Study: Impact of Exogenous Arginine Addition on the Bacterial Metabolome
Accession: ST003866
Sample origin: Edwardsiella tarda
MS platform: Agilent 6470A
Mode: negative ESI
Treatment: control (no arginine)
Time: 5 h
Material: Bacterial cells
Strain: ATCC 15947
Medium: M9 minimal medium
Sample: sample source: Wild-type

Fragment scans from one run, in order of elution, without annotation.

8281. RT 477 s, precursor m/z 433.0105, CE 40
> 68.0760 <576>
> 98.9082 <533>
> 142.8538 <526>
> 268.9485 <502>
> 288.9898 <999>
> 336.9974 <542>
> 352.9857 <764>
> 364.9898 <599>
> 386.1347 <603>

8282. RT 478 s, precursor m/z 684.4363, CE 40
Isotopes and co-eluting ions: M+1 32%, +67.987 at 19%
> 54.0459 <51>
> 78.9575 <83>
> 199.9541 <57>
> 225.1860 <65>
> 258.9446 <57>
> 267.2326 <999>
> 273.2951 <51>
> 684.4352 <388>

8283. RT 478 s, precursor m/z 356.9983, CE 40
> 114.0894 <104>
> 121.1043 <102>
> 124.0151 <225>
> 174.9557 <106>
> 187.9777 <249>
> 196.1384 <89>
> 209.0267 <87>
> 218.2150 <999>
> 288.9366 <115>
> 288.9898 <121>
> 308.7716 <89>
> 316.9811 <217>
> 336.9904 <106>
> 354.3907 <102>

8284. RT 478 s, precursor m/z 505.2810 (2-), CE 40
> 78.9579 <310>
> 79.7859 <177>
> 98.0384 <165>
> 152.9948 <431>
> 164.9260 <399>
> 174.9545 <340>
> 198.1133 <169>
> 218.2053 <500>
> 224.8364 <248>
> 253.2171 <803>
> 267.2324 <999>
> 269.2111 <245>
> 444.9890 <249>
> 505.2860 <348>

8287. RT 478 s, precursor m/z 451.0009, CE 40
> 78.9578 <207>
> 110.9750 <63>
> 110.9842 <77>
> 167.0105 <134>
> 253.2171 <218>
> 283.2281 <130>
> 283.2633 <999>

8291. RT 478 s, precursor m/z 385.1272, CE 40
> 112.9844 <999>
> 180.9722 <135>
> 248.9605 <123>
> 249.1525 <166>

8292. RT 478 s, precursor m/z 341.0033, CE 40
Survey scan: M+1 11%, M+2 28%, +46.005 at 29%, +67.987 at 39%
> 127.0007 <383>
> 128.8387 <379>
> 216.9885 <811>
> 221.2428 <342>
> 236.9959 <560>
> 252.9892 <465>
> 257.0030 <543>
> 270.2834 <390>
> 272.2310 <999>
> 300.9916 <578>
> 320.9934 <522>

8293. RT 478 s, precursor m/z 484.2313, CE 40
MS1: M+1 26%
> 78.9578 <999>
> 96.9684 <99>
> 308.8321 <57>
> 484.2307 <345>

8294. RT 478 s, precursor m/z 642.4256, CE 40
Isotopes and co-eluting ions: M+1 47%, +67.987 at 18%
> 78.9580 <109>
> 218.7634 <256>
> 267.2326 <999>
> 268.2352 <54>
> 284.9748 <102>
> 285.9749 <84>
> 642.4278 <290>

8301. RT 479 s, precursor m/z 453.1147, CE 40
> 78.9577 <62>
> 112.9843 <999>
> 152.9950 <78>
> 180.9718 <178>
> 225.1854 <409>
> 248.9601 <315>
> 249.1526 <286>
> 285.2421 <83>
> 316.9489 <42>
> 317.1385 <83>

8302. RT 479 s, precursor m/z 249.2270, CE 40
> 79.9562 <999>
> 112.9843 <220>

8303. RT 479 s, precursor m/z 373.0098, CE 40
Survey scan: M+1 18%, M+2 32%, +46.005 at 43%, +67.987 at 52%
> 57.0283 <153>
> 145.9373 <171>
> 146.9601 <384>
> 158.8867 <169>
> 174.9549 <689>
> 219.2077 <999>
> 219.2347 <405>
> 228.9869 <368>
> 248.9957 <219>
> 304.9130 <415>
> 312.9884 <182>
> 352.9859 <201>

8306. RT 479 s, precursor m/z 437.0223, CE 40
> 78.9577 <205>
> 164.9262 <301>
> 167.0116 <120>
> 174.9552 <126>
> 185.0210 <132>
> 224.8343 <185>
> 232.9147 <172>
> 252.9893 <129>
> 267.2327 <345>
> 268.2363 <999>
> 269.2114 <662>
> 269.2387 <129>
> 300.9029 <118>
> 376.9868 <143>

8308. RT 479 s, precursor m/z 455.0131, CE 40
> 78.9579 <313>
> 112.9841 <337>
> 114.9496 <151>
> 134.0882 <181>
> 152.9943 <370>
> 218.1194 <861>
> 218.1462 <999>
> 225.1857 <213>
> 226.1889 <770>
> 227.2015 <330>

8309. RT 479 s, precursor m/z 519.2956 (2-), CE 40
> 78.9578 <493>
> 110.9750 <284>
> 134.0461 <506>
> 152.9949 <394>
> 221.2525 <373>
> 221.2787 <196>
> 267.2325 <999>
> 283.2640 <684>
> 314.9890 <160>
> 375.0021 <194>
> 438.9848 <191>
> 451.2823 <377>
> 499.0119 <163>
> 519.2952 <413>

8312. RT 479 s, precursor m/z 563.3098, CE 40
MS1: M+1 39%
> 78.9578 <350>
> 79.0482 <63>
> 96.9687 <62>
> 112.9842 <245>
> 152.9947 <837>
> 222.9609 <122>
> 227.2011 <999>
> 227.2253 <109>
> 267.2315 <76>
> 290.9493 <118>
> 314.9881 <75>
> 563.3092 <528>

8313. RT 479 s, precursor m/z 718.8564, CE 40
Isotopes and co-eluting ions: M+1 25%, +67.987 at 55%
> 64.8943 <133>
> 93.1191 <99>
> 146.9603 <502>
> 174.9552 <999>
> 218.9532 <922>
> 242.9435 <404>
> 253.2181 <160>
> 310.9312 <426>
> 378.9190 <281>

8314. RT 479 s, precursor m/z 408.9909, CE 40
> 57.9648 <232>
> 62.0836 <242>
> 78.9578 <555>
> 152.9947 <655>
> 213.1856 <999>
> 349.2267 <247>
> 408.9901 <497>

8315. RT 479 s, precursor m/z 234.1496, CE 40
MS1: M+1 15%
> 152.9120 <58>
> 214.9917 <92>
> 219.9853 <351>
> 234.1493 <999>

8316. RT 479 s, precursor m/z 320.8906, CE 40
> 68.0955 <161>
> 78.9579 <580>
> 92.9941 <189>
> 116.9274 <999>
> 152.9948 <841>
> 240.9892 <273>
> 252.1511 <270>
> 252.9883 <290>
> 254.9860 <228>
> 267.2334 <471>
> 300.9914 <336>

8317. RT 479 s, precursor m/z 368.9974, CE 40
> 78.9580 <138>
> 101.0595 <100>
> 110.9834 <131>
> 136.9312 <179>
> 151.0269 <159>
> 164.9256 <473>
> 174.9554 <157>
> 199.1700 <550>
> 200.1732 <999>
> 201.1753 <179>
> 224.8522 <135>
> 232.9124 <113>
> 328.9850 <177>
> 348.9887 <124>

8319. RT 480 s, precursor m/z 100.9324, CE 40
> 63.9994 <12>
> 85.9996 <70>
> 100.9324 <999>

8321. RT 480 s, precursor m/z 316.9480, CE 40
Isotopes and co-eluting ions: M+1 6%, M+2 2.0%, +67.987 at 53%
> 79.9561 <290>
> 112.9845 <832>
> 180.9722 <83>
> 249.1528 <999>

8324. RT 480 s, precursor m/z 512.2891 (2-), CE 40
> 78.9579 <193>
> 152.9948 <390>
> 218.7178 <233>
> 253.2173 <61>
> 267.2328 <999>
> 267.2654 <49>
> 268.2358 <72>
> 512.2885 <507>
> 757.3477 <108>

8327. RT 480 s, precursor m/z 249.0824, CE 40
> 79.9563 <999>
> 112.9844 <157>

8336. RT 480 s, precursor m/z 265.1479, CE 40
> 79.9557 <40>
> 95.9333 <145>
> 96.9588 <925>
> 112.9845 <91>
> 178.9921 <71>
> 216.9881 <173>
> 220.1414 <189>
> 244.9817 <146>
> 265.1493 <999>

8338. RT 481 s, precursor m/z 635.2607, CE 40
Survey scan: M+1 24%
> 54.9324 <80>
> 78.9578 <999>
> 152.9950 <766>
> 158.9784 <142>
> 171.0056 <360>
> 218.7748 <296>
> 218.8014 <507>
> 226.9653 <114>
> 253.2167 <96>
> 407.2224 <166>
> 446.5075 <91>
> 463.6957 <98>
> 635.2660 <288>

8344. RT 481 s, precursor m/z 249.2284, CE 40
> 79.9563 <999>
> 112.9844 <151>

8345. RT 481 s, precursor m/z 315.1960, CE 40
> 55.9062 <23>
> 109.0371 <25>
> 110.9743 <122>
> 150.9532 <23>
> 178.9477 <61>
> 186.8773 <25>
> 266.9872 <47>
> 274.9957 <32>
> 294.9779 <50>
> 315.1960 <999>

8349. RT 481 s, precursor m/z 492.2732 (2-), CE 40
> 78.9577 <204>
> 79.0625 <86>
> 148.8684 <91>
> 152.9950 <318>
> 192.4064 <91>
> 217.8061 <999>
> 225.1874 <133>
> 227.2018 <510>
> 267.2327 <456>
> 295.2646 <176>
> 409.9627 <89>
> 424.2456 <163>
> 492.2697 <475>

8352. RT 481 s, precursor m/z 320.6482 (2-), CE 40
> 78.9577 <290>
> 116.9271 <959>
> 125.6218 <152>
> 146.9598 <200>
> 152.9948 <647>
> 174.9549 <197>
> 176.0709 <228>
> 219.5341 <999>
> 252.1534 <487>
> 252.9882 <330>
> 267.2336 <414>
> 282.4106 <155>
> 300.9912 <425>
> 569.6155 <146>

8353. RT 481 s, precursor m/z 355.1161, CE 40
> 97.0648 <142>
> 108.9487 <106>
> 110.9842 <141>
> 125.0960 <947>
> 125.8495 <101>
> 187.0967 <999>
> 190.9923 <158>
> 210.9975 <129>
> 218.8298 <881>
> 266.9873 <154>
> 285.7437 <103>
> 314.9878 <145>
> 334.9939 <164>
> 355.1158 <730>

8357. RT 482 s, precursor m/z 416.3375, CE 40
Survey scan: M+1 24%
> 50.2696 <110>
> 62.3846 <109>
> 92.6818 <88>
> 98.7860 <102>
> 141.0211 <106>
> 164.8100 <107>
> 218.6105 <999>
> 354.0381 <136>

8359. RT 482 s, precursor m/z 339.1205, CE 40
> 78.9575 <53>
> 96.9589 <84>
> 110.9836 <61>
> 116.9938 <44>
> 166.9920 <52>
> 171.1016 <999>
> 172.1052 <44>
> 214.9903 <41>
> 271.2278 <229>
> 278.9859 <108>
> 298.9908 <64>
> 318.9822 <127>
> 337.2542 <48>
> 339.1209 <175>

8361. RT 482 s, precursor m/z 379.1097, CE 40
> 78.9578 <122>
> 79.9559 <68>
> 118.9651 <62>
> 146.9601 <464>
> 152.9947 <302>
> 174.9552 <999>
> 242.9429 <235>
> 249.1522 <156>
> 379.1080 <105>

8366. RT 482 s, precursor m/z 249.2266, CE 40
> 79.9562 <999>
> 112.9843 <215>

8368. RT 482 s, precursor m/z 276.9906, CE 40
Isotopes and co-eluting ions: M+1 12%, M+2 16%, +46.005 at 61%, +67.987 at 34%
> 140.9960 <225>
> 145.0070 <252>
> 188.9967 <368>
> 190.9918 <222>
> 192.9885 <999>
> 198.1048 <216>
> 209.0033 <394>
> 212.9947 <287>
> 228.9888 <495>
> 233.1525 <352>
> 233.1887 <295>
> 236.9945 <296>
> 256.9820 <462>
> 276.9905 <898>

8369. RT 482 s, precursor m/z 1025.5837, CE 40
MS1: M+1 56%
> 78.9577 <703>
> 152.9946 <999>
> 219.7507 <107>
> 267.2321 <500>
> 560.2975 <282>
> 1025.5870 <223>

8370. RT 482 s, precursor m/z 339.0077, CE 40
> 96.9588 <65>
> 110.9835 <44>
> 171.1018 <999>
> 172.1060 <51>
> 218.8686 <45>
> 250.9945 <52>
> 271.2271 <229>
> 278.9862 <80>
> 290.9865 <59>
> 298.9932 <100>
> 318.9836 <51>

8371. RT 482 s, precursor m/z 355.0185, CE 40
> 78.9577 <108>
> 125.0959 <731>
> 171.0849 <72>
> 187.0965 <893>
> 190.9913 <97>
> 217.7763 <999>
> 231.0058 <93>
> 314.9850 <129>
> 334.9944 <138>

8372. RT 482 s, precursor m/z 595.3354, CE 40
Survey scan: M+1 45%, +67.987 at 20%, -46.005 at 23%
> 78.9579 <291>
> 132.1127 <96>
> 152.9949 <305>
> 178.8986 <84>
> 217.7569 <334>
> 217.7984 <192>
> 224.8296 <140>
> 224.8519 <116>
> 264.0374 <94>
> 267.2321 <999>
> 535.3188 <335>
> 556.1675 <99>
> 595.3383 <383>

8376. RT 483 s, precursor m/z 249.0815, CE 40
> 79.9562 <999>
> 112.9843 <234>

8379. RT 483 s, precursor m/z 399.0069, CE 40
> 78.9575 <963>
> 92.9279 <894>
> 94.0090 <297>
> 131.8318 <330>
> 148.9172 <482>
> 194.9225 <700>
> 217.7648 <999>
> 234.9995 <381>
> 338.9979 <308>
> 341.3002 <391>
> 358.9946 <574>
> 378.9872 <497>

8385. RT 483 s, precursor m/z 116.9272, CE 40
> 99.9245 <178>
> 100.9246 <32>
> 116.9276 <999>

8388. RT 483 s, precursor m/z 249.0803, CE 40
> 79.9562 <999>
> 112.9843 <295>

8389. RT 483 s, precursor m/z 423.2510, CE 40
> 78.9579 <357>
> 152.9946 <251>
> 154.1574 <55>
> 196.0370 <84>
> 219.0312 <506>
> 225.1853 <412>
> 226.1886 <999>
> 227.2003 <425>
> 255.2324 <746>
> 278.9875 <129>
> 382.9923 <120>

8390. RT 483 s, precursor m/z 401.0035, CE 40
> 60.0284 <166>
> 96.9587 <364>
> 112.9840 <661>
> 220.9447 <999>
> 265.1480 <789>
> 312.9926 <207>
> 340.9854 <251>
> 360.9901 <391>

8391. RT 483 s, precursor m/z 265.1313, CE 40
> 96.9590 <999>

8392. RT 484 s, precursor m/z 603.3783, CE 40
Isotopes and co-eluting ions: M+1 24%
> 78.9577 <303>
> 152.9946 <369>
> 267.2026 <96>
> 267.2332 <999>
> 360.4218 <78>
> 603.3759 <584>

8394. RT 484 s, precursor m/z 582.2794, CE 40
> 78.9578 <424>
> 146.9600 <290>
> 152.9946 <999>
> 174.9552 <835>
> 217.8084 <189>
> 217.8590 <91>
> 224.8487 <84>
> 242.9433 <321>
> 267.2323 <171>
> 310.9300 <225>
> 378.9206 <77>
> 381.2031 <278>
> 556.3011 <60>
> 582.2816 <166>

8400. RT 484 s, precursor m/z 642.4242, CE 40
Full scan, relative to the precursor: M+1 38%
> 61.0085 <49>
> 78.9577 <170>
> 83.0724 <61>
> 116.8826 <53>
> 176.1060 <66>
> 218.1044 <55>
> 267.2325 <999>
> 284.9740 <119>
> 299.0211 <65>
> 299.2533 <57>
> 315.3879 <54>
> 541.9280 <62>
> 588.3417 <78>
> 642.4222 <335>

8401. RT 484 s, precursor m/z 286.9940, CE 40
> 84.8829 <149>
> 113.1319 <175>
> 116.9941 <315>
> 154.9909 <263>
> 170.9868 <184>
> 178.9931 <196>
> 182.9865 <238>
> 216.9879 <249>
> 218.9861 <201>
> 226.9929 <227>
> 238.9937 <169>
> 247.0007 <188>
> 266.9843 <999>
> 276.1276 <169>

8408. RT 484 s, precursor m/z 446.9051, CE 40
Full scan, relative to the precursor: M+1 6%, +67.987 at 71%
> 146.9601 <474>
> 174.9552 <999>
> 217.8048 <258>
> 217.8304 <68>
> 242.9431 <396>
> 251.2011 <43>
> 310.9307 <73>

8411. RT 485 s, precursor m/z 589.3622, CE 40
> 78.9578 <208>
> 112.9844 <742>
> 152.9946 <179>
> 180.9721 <124>
> 218.1460 <163>
> 227.2022 <56>
> 228.2047 <63>
> 248.9605 <336>
> 249.1530 <43>
> 267.2328 <999>
> 268.2375 <42>
> 316.9471 <171>
> 589.3661 <539>

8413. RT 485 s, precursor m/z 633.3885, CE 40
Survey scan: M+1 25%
> 78.9577 <191>
> 152.9945 <201>
> 218.1091 <219>
> 218.1359 <358>
> 218.1837 <47>
> 267.2328 <999>
> 328.0207 <47>
> 633.3893 <347>

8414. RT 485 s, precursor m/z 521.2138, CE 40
> 78.9579 <54>
> 112.9844 <999>
> 152.9952 <64>
> 180.9725 <115>
> 217.9444 <139>
> 225.1855 <119>
> 248.9603 <384>
> 249.1525 <92>
> 316.9470 <116>
> 453.2250 <132>

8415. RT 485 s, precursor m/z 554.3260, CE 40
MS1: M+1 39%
> 78.9535 <77>
> 78.9578 <412>
> 84.0794 <52>
> 142.1660 <48>
> 152.9946 <388>
> 220.7788 <84>
> 220.8047 <206>
> 267.2331 <999>
> 421.2403 <181>
> 528.1265 <56>
> 554.3232 <403>

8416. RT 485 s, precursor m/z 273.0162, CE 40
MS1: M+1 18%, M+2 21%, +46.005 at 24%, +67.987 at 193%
> 204.9883 <417>
> 209.0977 <309>
> 212.9957 <370>
> 220.7654 <415>
> 224.8445 <551>
> 232.9837 <783>
> 252.9894 <999>
> 254.1709 <310>

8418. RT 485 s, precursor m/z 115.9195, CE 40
> 99.9245 <328>
> 115.9196 <999>

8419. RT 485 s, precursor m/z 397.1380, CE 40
> 78.9579 <22>
> 90.9323 <89>
> 115.9191 <49>
> 146.9221 <82>
> 167.0864 <272>
> 192.9266 <88>
> 217.8041 <23>
> 217.8258 <263>
> 229.0423 <25>
> 248.9028 <19>
> 260.9144 <21>
> 353.0366 <41>
> 381.1063 <113>
> 397.1384 <999>

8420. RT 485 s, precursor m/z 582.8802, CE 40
> 78.9578 <437>
> 96.9685 <51>
> 146.9597 <403>
> 152.9947 <999>
> 171.0062 <44>
> 174.9550 <940>
> 200.0698 <55>
> 218.2272 <393>
> 227.2020 <46>
> 242.9427 <390>
> 267.2342 <174>
> 310.9314 <223>
> 378.9193 <67>
> 381.2038 <223>

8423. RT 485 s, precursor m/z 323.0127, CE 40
> 65.9478 <144>
> 96.9587 <659>
> 135.0654 <164>
> 178.9921 <201>
> 198.9986 <193>
> 201.1856 <133>
> 219.0026 <144>
> 254.9873 <221>
> 262.9956 <298>
> 265.1464 <999>
> 277.1668 <184>
> 302.9857 <291>

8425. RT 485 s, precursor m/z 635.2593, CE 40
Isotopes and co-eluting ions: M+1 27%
> 78.9577 <999>
> 96.9679 <83>
> 124.8426 <73>
> 152.1028 <69>
> 152.9948 <616>
> 158.9779 <73>
> 165.1756 <71>
> 171.0051 <314>
> 175.8733 <75>
> 199.1719 <66>
> 253.2150 <93>
> 407.2219 <133>
> 635.2604 <273>

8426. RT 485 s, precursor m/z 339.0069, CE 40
> 51.0479 <68>
> 66.0422 <79>
> 96.9589 <143>
> 171.1014 <999>
> 271.2274 <952>
> 278.9875 <115>

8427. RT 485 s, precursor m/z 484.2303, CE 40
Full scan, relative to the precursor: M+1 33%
> 78.9577 <999>
> 96.9685 <96>
> 129.9860 <82>
> 224.8296 <77>
> 224.8517 <77>
> 484.2296 <429>

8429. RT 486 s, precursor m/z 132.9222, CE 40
> 100.9323 <41>
> 115.9195 <999>
> 116.9195 <108>
> 117.9170 <57>
> 132.9222 <110>

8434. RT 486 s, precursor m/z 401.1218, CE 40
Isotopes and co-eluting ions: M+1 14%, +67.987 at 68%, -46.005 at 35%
> 96.9587 <469>
> 112.9847 <97>
> 218.0235 <189>
> 218.0505 <170>
> 265.1477 <999>
> 333.1351 <141>
> 355.1815 <43>

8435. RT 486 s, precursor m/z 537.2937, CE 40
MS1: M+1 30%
> 78.9578 <291>
> 96.9587 <378>
> 96.9683 <55>
> 112.9843 <161>
> 152.9946 <760>
> 219.7811 <129>
> 219.8078 <251>
> 227.2007 <999>
> 248.9595 <95>
> 265.1477 <922>
> 333.1337 <394>
> 340.2063 <54>
> 520.2723 <74>
> 537.2947 <870>

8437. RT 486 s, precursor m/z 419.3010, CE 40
> 80.0772 <176>
> 115.9194 <999>
> 130.9431 <543>
> 256.1833 <178>
> 266.9860 <194>
> 280.0854 <205>
> 296.1859 <175>
> 398.9908 <213>
> 417.1580 <186>

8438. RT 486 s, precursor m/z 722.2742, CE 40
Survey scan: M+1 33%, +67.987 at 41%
> 78.9579 <999>
> 112.9843 <158>
> 152.9948 <889>
> 192.9875 <300>
> 196.0371 <245>
> 208.0379 <150>
> 224.8522 <157>
> 227.2002 <581>
> 248.0281 <120>
> 268.0591 <206>
> 272.0313 <303>
> 290.0419 <177>
> 518.2527 <322>
> 586.2352 <196>

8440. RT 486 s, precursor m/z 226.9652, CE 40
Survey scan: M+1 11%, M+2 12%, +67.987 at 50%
> 86.9925 <117>
> 102.9876 <226>
> 114.9877 <104>
> 130.9825 <912>
> 131.9834 <67>
> 142.9918 <141>
> 158.9775 <999>
> 159.9787 <46>
> 162.9974 <99>
> 178.9922 <49>
> 186.9987 <46>
> 206.9870 <87>
> 219.2467 <146>
> 219.2731 <123>

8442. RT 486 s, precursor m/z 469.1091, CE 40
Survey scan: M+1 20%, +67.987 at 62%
> 78.9581 <52>
> 96.9589 <442>
> 112.9844 <109>
> 221.2499 <85>
> 221.2745 <97>
> 250.1148 <46>
> 264.9913 <45>
> 265.1480 <999>
> 284.9938 <41>
> 333.1358 <197>

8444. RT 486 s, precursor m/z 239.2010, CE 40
> 57.9851 <43>
> 69.0175 <45>
> 102.9556 <999>
> 112.9849 <77>
> 178.9932 <49>
> 190.9923 <86>
> 218.9865 <84>
> 223.0278 <400>
> 239.2014 <717>

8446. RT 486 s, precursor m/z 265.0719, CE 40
> 96.9591 <999>

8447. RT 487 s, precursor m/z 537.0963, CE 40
> 59.9308 <53>
> 78.9579 <280>
> 96.9589 <357>
> 112.9842 <132>
> 152.9945 <765>
> 221.0598 <162>
> 221.0864 <157>
> 227.2011 <999>
> 230.8681 <59>
> 235.0764 <51>
> 265.1476 <954>
> 333.1341 <456>
> 443.4943 <59>

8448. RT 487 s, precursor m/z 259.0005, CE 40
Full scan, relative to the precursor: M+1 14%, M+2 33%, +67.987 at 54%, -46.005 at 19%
> 87.9238 <99>
> 100.0681 <84>
> 102.9474 <169>
> 146.9373 <220>
> 154.9918 <228>
> 174.9980 <211>
> 190.9917 <148>
> 191.0114 <96>
> 192.9889 <171>
> 195.0039 <104>
> 218.0680 <999>
> 218.9869 <157>
> 238.9930 <136>
> 259.0016 <192>

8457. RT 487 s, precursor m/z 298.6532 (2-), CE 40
> 74.5377 <67>
> 78.9577 <240>
> 79.9560 <170>
> 152.9946 <538>
> 176.0698 <57>
> 183.0111 <904>
> 184.0144 <999>
> 185.0058 <327>
> 218.8965 <295>
> 237.2213 <154>
> 238.9928 <66>
> 267.2321 <368>
> 268.2372 <62>
> 278.9867 <130>

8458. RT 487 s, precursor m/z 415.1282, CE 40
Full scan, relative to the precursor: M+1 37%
> 78.9579 <48>
> 96.9594 <48>
> 148.0741 <38>
> 167.0872 <46>
> 169.0469 <45>
> 182.9843 <40>
> 185.0772 <345>
> 253.2030 <37>
> 274.8065 <39>
> 354.9877 <36>
> 399.0966 <91>
> 415.1283 <999>

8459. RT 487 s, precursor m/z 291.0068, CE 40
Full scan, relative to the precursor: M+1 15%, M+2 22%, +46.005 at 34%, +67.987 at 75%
> 78.9576 <327>
> 112.9843 <353>
> 152.9945 <265>
> 166.9915 <296>
> 186.9977 <435>
> 202.9905 <253>
> 207.0040 <409>
> 217.9375 <842>
> 217.9646 <999>
> 222.9985 <175>
> 230.9877 <243>
> 250.9938 <449>
> 253.2153 <200>
> 271.0032 <225>

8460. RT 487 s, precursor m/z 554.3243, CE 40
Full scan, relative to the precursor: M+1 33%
> 78.9576 <419>
> 96.9588 <126>
> 96.9685 <60>
> 152.9947 <469>
> 217.9000 <73>
> 217.9384 <219>
> 217.9858 <48>
> 265.1483 <93>
> 266.1517 <67>
> 267.2328 <999>
> 303.9921 <55>
> 421.2370 <153>
> 554.3272 <442>

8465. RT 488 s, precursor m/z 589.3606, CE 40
> 78.9578 <107>
> 112.9843 <999>
> 152.9949 <106>
> 180.9718 <193>
> 227.2013 <83>
> 228.2048 <144>
> 248.9599 <437>
> 267.2326 <317>
> 316.9470 <237>

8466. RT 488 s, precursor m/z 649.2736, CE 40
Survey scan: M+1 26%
> 78.9578 <999>
> 96.9686 <87>
> 128.9961 <84>
> 152.9945 <720>
> 158.8243 <84>
> 171.0055 <379>
> 219.1209 <284>
> 219.1480 <420>
> 227.0530 <82>
> 267.2332 <84>
> 325.0055 <116>
> 354.6620 <99>
> 421.2416 <100>
> 649.2805 <260>

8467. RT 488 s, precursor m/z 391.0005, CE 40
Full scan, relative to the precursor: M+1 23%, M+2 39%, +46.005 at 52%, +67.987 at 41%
> 74.0276 <674>
> 96.9584 <784>
> 265.1455 <992>
> 266.9835 <999>
> 286.9904 <830>
> 302.9861 <851>
> 323.0136 <809>
> 350.9884 <864>

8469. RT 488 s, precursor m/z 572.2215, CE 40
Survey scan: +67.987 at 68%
> 78.9580 <398>
> 152.9950 <382>
> 166.1057 <94>
> 227.2020 <153>
> 239.2014 <999>
> 267.2333 <242>
> 273.3403 <90>
> 336.8316 <96>
> 436.2497 <412>

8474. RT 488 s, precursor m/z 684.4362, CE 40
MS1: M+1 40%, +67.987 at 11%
> 78.9576 <183>
> 152.9943 <125>
> 218.8661 <323>
> 218.8931 <147>
> 263.7594 <50>
> 267.2326 <999>
> 363.2549 <62>
> 425.4732 <54>
> 684.4331 <481>

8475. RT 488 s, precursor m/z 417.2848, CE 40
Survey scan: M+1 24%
> 62.9495 <300>
> 218.8552 <999>
> 218.8878 <411>
> 220.9287 <531>
> 220.9493 <881>
> 220.9696 <317>
> 221.0044 <359>
> 236.1507 <328>
> 396.9998 <476>

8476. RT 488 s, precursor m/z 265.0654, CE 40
> 96.9591 <999>

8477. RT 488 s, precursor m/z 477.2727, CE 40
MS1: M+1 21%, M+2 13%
> 78.9580 <97>
> 218.2374 <264>
> 218.2642 <96>
> 227.2012 <999>
> 309.2803 <111>
> 477.2704 <272>

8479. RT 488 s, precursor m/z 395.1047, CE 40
> 78.9578 <100>
> 96.9587 <454>
> 102.9477 <92>
> 110.9843 <60>
> 146.9377 <95>
> 167.0113 <77>
> 180.9119 <49>
> 190.9278 <107>
> 225.1853 <517>
> 226.1890 <470>
> 227.1999 <999>
> 265.1479 <468>
> 354.9927 <42>
> 395.1058 <241>

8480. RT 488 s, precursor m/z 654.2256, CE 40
> 78.9578 <974>
> 96.9685 <103>
> 112.9845 <85>
> 152.9948 <999>
> 192.9879 <374>
> 196.0376 <155>
> 208.0368 <92>
> 227.2014 <399>
> 248.0303 <68>
> 272.0312 <104>
> 290.0407 <213>
> 458.2322 <89>
> 500.2378 <250>
> 518.2498 <589>

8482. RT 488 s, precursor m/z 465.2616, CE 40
> 78.9578 <210>
> 90.9321 <138>
> 115.9195 <117>
> 146.9220 <122>
> 152.9924 <115>
> 192.9281 <108>
> 224.8335 <117>
> 227.2009 <116>
> 267.2332 <289>
> 268.2356 <546>
> 269.2134 <171>
> 297.2411 <999>
> 297.2759 <202>
> 300.9924 <147>
